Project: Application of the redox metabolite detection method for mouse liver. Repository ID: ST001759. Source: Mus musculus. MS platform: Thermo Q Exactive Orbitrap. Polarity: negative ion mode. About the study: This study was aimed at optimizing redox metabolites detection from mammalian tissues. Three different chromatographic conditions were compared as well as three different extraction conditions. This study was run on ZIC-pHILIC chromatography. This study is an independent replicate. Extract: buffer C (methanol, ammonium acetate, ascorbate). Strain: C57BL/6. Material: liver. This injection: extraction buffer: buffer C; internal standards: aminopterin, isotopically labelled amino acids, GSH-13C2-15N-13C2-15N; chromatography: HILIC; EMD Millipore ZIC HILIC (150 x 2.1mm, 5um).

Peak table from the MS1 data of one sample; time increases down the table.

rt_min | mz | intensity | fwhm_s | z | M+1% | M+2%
3.23 | 232.925 | 3.0e4 | 13 | - | - | -
3.23 | 136.974 | 2.6e4 | 27 | - | - | -
3.23 | 138.942 | 2.3e4 | 6 | - | - | -
3.23 | 405.197 | 2.1e4 | 17 | - | - | -
3.25 | 396.086 | 4.4e4 | 18 | 1 | 42 | -
3.26 | 176.039 | 6.9e4 | 18 | - | - | -
3.26 | 122.038 | 2.7e4 | 9 | - | - | -
3.26 | 265.119 | 2.5e4 | 24 | - | - | -
3.26 | 202.051 | 2.1e4 | 12 | - | - | -
3.28 | 188.002 | 6.0e4 | 13 | - | - | -
3.28 | 213.514 | 5.4e4 | 23 | - | - | -
3.28 | 225.150 | 2.2e4 | 9 | - | - | -
3.30 | 327.072 | 2.2e4 | 15 | - | - | -
3.31 | 99.009 | 1.5e5 | 22 | - | - | -
3.31 | 114.936 | 9.3e4 | 7 | - | - | -
3.31 | 404.193 | 8.5e4 | 20 | - | - | -
3.31 | 131.035 | 8.4e4 | 19 | - | - | -
3.31 | 231.135 | 5.3e4 | 14 | - | - | -
3.31 | 74.025 | 3.6e4 | 21 | - | - | -
3.31 | 75.045 | 3.3e4 | 83 | - | - | -
3.31 | 100.040 | 2.4e4 | 27 | - | - | -
3.31 | 84.991 | 2.4e4 | 25 | - | - | -
3.33 | 166.023 | 3.7e4 | 116 | - | - | -
3.33 | 153.092 | 3.1e4 | 75 | - | - | -
3.33 | 321.211 | 3.0e4 | 27 | - | - | -
3.33 | 125.900 | 2.9e4 | 6 | - | - | -
3.33 | 412.081 | 2.9e4 | 18 | - | - | -
3.33 | 201.077 | 2.3e4 | 7 | - | - | -
3.33 | 97.030 | 2.2e4 | 6 | - | - | -
3.33 | 212.075 | 2.1e4 | 11 | - | - | -
3.36 | 248.079 | 2.0e5 | 15 | 1 | 14 | -
3.36 | 124.991 | 1.2e5 | 12 | - | - | -
3.36 | 251.104 | 5.1e4 | 34 | - | - | -
3.36 | 252.073 | 3.2e4 | 35 | - | - | -
3.36 | 141.056 | 3.0e4 | 47 | - | - | -
3.36 | 145.087 | 2.9e4 | 60 | - | - | -
3.36 | 210.008 | 2.8e4 | 9 | - | - | -
3.36 | 334.896 | 2.8e4 | 5 | - | - | -
3.36 | 143.035 | 2.3e4 | 23 | - | - | -
3.36 | 123.045 | 2.3e4 | 27 | - | - | -
